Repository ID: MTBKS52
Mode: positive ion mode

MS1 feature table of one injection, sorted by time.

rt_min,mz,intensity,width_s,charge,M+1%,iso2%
15.25,101.011,3.8e1,28,-,-,-
15.25,165.987,3.7e1,5,-,-,-
15.25,552.540,3.3e1,3,-,-,-
15.25,608.608,3.1e1,4,-,-,-
15.25,511.506,1.2e1,2,-,-,-
15.25,518.483,1.5e1,4,-,-,-
15.25,549.502,1.3e1,8,-,-,-
15.25,504.436,1.1e1,6,-,-,-
15.26,522.496,3.6e1,4,-,-,-
15.26,562.527,3.3e1,10,-,-,-
15.26,534.500,3.3e1,11,-,-,-
15.26,537.512,2.9e1,8,-,-,-
15.26,551.533,2.9e1,3,-,-,-
15.26,610.603,2.8e1,3,-,-,-
15.26,496.478,2.7e1,6,-,-,-
15.26,650.653,2.4e1,13,-,-,-
15.26,543.195,1.3e1,6,-,-,-
15.26,708.702,6.1e0,4,-,-,-
15.27,578.567,3.3e1,12,-,-,-
15.27,594.580,2.9e1,3,-,-,-
15.27,527.550,1.2e1,6,-,-,-
15.28,618.599,2.8e1,6,-,-,-
15.28,644.609,2.4e1,4,-,-,-
15.28,182.192,1.6e1,3,-,-,-
15.28,183.962,1.2e1,3,-,-,-
15.29,524.515,4.4e1,17,-,-,-
15.29,588.534,2.4e1,9,-,-,-
15.29,185.989,1.4e1,4,-,-,-
15.29,677.671,1.4e1,4,-,-,-
15.29,408.349,1.0e1,4,-,-,-
15.29,354.929,7.4e0,2,-,-,-
15.30,550.526,4.1e1,7,-,-,-
15.30,138.982,3.2e1,9,-,-,-
15.30,541.200,2.5e1,9,3,60,-
15.30,532.479,2.2e1,8,-,-,-
15.30,664.647,1.9e1,3,-,-,-
15.30,101.963,1.3e1,8,-,-,-
15.30,639.151,9.6e0,3,-,-,-
15.30,483.472,9.1e0,3,-,-,-
15.31,577.539,2.0e1,3,-,-,-
15.31,563.528,1.9e1,6,-,-,-
15.31,572.502,1.8e1,4,-,-,-
15.31,600.538,1.7e1,3,-,-,-
15.31,561.516,1.7e1,3,-,-,-
15.31,602.549,2.4e1,7,-,-,-
15.31,558.513,1.8e1,3,-,-,-
15.31,136.021,1.4e1,5,-,-,-
15.32,453.788,4.7e1,7,-,-,-
15.32,538.533,3.9e1,9,-,-,-
15.32,634.617,3.0e1,7,-,-,-
15.32,241.891,2.7e1,4,-,-,-
15.32,380.344,1.1e1,4,-,-,-
15.33,582.596,3.0e1,4,-,-,-
15.33,508.485,3.0e1,11,-,-,-
15.33,598.500,1.5e1,6,-,-,-
15.34,338.345,2.8e1,5,-,-,-
15.34,624.616,2.5e1,4,-,-,-
15.34,158.966,2.1e1,5,-,-,-
15.34,623.616,2.0e1,6,-,-,-
15.35,559.127,3.3e1,3,-,-,-
15.35,574.531,2.8e1,5,-,-,-
15.35,113.966,2.8e1,4,-,-,-
15.35,546.501,2.7e1,6,-,-,-
15.35,630.582,2.3e1,7,-,-,-
15.35,660.648,2.1e1,3,-,-,-
15.35,282.218,6.2e0,3,-,-,-
15.36,592.575,4.7e1,16,-,-,-
15.36,338.338,2.8e1,4,-,-,-
15.36,699.640,8.5e0,4,-,-,-
15.36,284.912,4.3e1,7,-,-,-
15.36,568.562,3.4e1,4,-,-,-
15.36,526.531,3.4e1,4,-,-,-
15.36,567.558,2.0e1,6,-,-,-
15.36,113.518,1.8e1,9,-,-,-
15.36,674.665,1.5e1,6,-,-,-
15.37,114.016,2.9e1,18,-,-,-
15.37,664.677,2.1e1,5,-,-,-
15.37,441.322,2.0e1,5,-,-,-
15.37,480.457,1.7e1,4,-,-,-
15.37,102.091,9.7e0,6,-,-,-
15.38,648.638,3.1e1,16,-,-,-
15.38,140.959,2.0e1,3,-,-,-
15.38,658.603,2.0e1,4,-,-,-
15.39,580.574,3.5e1,14,-,-,-
15.39,662.644,2.4e1,3,-,-,-
15.39,630.587,2.4e1,5,-,-,-
15.39,672.644,2.0e1,3,-,-,-
15.39,558.496,1.9e1,5,-,-,-
15.39,607.580,1.6e1,4,-,-,-
15.39,137.966,1.4e1,3,-,-,-
15.39,136.025,1.3e1,6,-,-,-
15.39,183.962,1.3e1,4,-,-,-
15.39,454.774,7.7e0,3,-,-,-
15.40,606.588,3.3e1,3,-,-,-
15.40,549.519,2.6e1,11,-,-,-
15.40,101.965,1.1e1,5,-,-,-
15.41,103.959,2.1e1,4,-,-,-
15.41,282.912,1.1e1,5,-,-,-
15.41,102.128,7.4e0,4,-,-,-
15.42,536.521,4.6e1,10,-,-,-
15.42,522.493,3.9e1,6,-,-,-
15.42,597.590,2.0e1,5,-,-,-
15.42,590.557,3.6e1,16,-,-,-
15.42,602.576,3.5e1,4,-,-,-
15.42,634.608,3.4e1,5,-,-,-
15.42,401.280,2.0e1,4,-,-,-
15.42,572.514,1.9e1,2,-,-,-
15.42,468.456,1.9e1,8,-,-,-
15.42,714.690,1.0e1,5,-,-,-
15.43,223.987,4.6e1,10,-,-,-
15.43,182.197,1.8e1,4,-,-,-
15.43,302.900,1.4e1,5,-,-,-
15.43,445.308,1.0e1,4,-,-,-
15.43,685.653,8.1e0,3,-,-,-
15.44,548.521,3.7e1,4,-,-,-
15.44,510.500,3.6e1,11,-,-,-
15.44,650.653,3.5e1,12,-,-,-
15.44,506.465,2.3e1,5,-,-,-
15.44,662.664,2.1e1,4,-,-,-
15.44,494.477,2.1e1,11,-,-,-
15.44,399.307,1.5e1,3,-,-,-
15.44,500.500,1.5e1,6,-,-,-
15.45,568.579,4.6e1,5,-,-,-
15.45,622.626,4.1e1,10,-,-,-
15.45,560.515,3.2e1,9,-,-,-
15.45,658.642,2.0e1,5,-,-,-
15.45,544.484,1.6e1,5,-,-,-
15.46,542.550,2.4e1,4,-,-,-
15.46,586.524,2.3e1,9,-,-,-
15.46,422.363,1.9e1,4,-,-,-
15.46,615.555,1.5e1,5,-,-,-
15.47,524.503,3.4e1,4,1,51,-
15.47,563.525,2.2e1,3,-,-,-
15.47,702.701,1.6e1,4,-,-,-
15.47,699.660,1.2e1,5,-,-,-
15.47,653.688,1.0e1,3,-,-,-
15.47,606.588,4.3e1,3,1,59,-
15.47,594.584,3.9e1,6,-,-,-
15.47,624.637,2.7e1,8,-,-,-
15.47,140.962,2.6e1,5,-,-,-
15.47,494.802,2.1e1,4,-,-,-
15.47,565.553,2.1e1,3,-,-,-
15.47,609.605,2.0e1,6,-,-,-
15.47,514.523,1.1e1,4,-,-,-
15.47,605.495,1.0e1,5,-,-,-
15.48,110.021,4.2e1,6,-,-,-
15.48,284.915,3.8e1,7,-,-,-
15.48,588.549,3.1e1,5,-,-,-
15.48,574.533,3.0e1,4,-,-,-
15.48,660.635,2.9e1,4,-,-,-
15.48,508.486,2.5e1,3,-,-,-
15.48,598.614,2.3e1,6,-,-,-
15.48,556.567,2.1e1,3,-,-,-
15.48,644.595,2.0e1,4,-,-,-
15.48,707.477,1.0e1,4,-,-,-
15.48,533.362,8.1e0,4,-,-,-
15.48,472.490,5.1e0,2,-,-,-
15.49,580.566,4.5e1,11,-,-,-
15.49,608.610,4.3e1,7,-,-,-
15.49,618.601,3.7e1,8,-,-,-
15.49,646.620,3.0e1,7,-,-,-
15.49,496.479,2.4e1,8,-,-,-
15.49,621.629,1.6e1,4,-,-,-
15.49,102.129,1.4e1,4,-,-,-
15.49,125.972,1.3e1,3,-,-,-
15.49,128.949,9.0e0,2,-,-,-
15.50,245.879,3.3e1,9,-,-,-
15.50,608.619,3.3e1,6,-,-,-
15.50,520.485,2.8e1,4,-,-,-
15.50,651.647,1.8e1,7,-,-,-
15.50,656.618,1.6e1,4,-,-,-
15.50,103.956,1.5e1,4,-,-,-
15.50,458.817,1.0e1,3,-,-,-
15.51,526.535,3.3e1,5,-,-,-
15.51,560.519,2.7e1,4,-,-,-
15.51,182.192,2.3e1,15,-,-,-
15.51,928.231,1.8e1,6,-,-,-
15.51,357.260,1.6e1,10,-,-,-
15.51,528.536,1.6e1,4,-,-,-
15.51,558.509,1.2e1,4,-,-,-
15.51,443.328,1.1e1,3,-,-,-
15.51,110.519,1.0e1,8,-,-,-
15.51,163.990,6.1e0,2,-,-,-
15.52,634.610,3.5e1,4,-,-,-
15.52,546.495,3.0e1,8,-,-,-
15.52,498.497,2.7e1,8,-,-,-
15.52,188.973,6.1e0,4,-,-,-
15.53,622.616,3.6e1,7,1,47,-
15.53,602.561,3.3e1,2,-,-,-
15.53,534.505,3.2e1,4,-,-,-
15.53,577.540,1.9e1,5,-,-,-
15.53,468.454,1.6e1,4,-,-,-
15.53,302.892,1.3e1,5,-,-,-
15.53,704.685,1.2e1,4,-,-,-
15.53,595.596,2.9e1,2,-,-,-
15.53,494.449,2.3e1,4,-,-,-
15.53,649.641,1.9e1,7,-,-,-
15.53,715.176,1.8e1,5,-,-,-
15.53,758.588,9.2e0,3,-,-,-
15.54,604.569,4.2e1,8,-,-,-
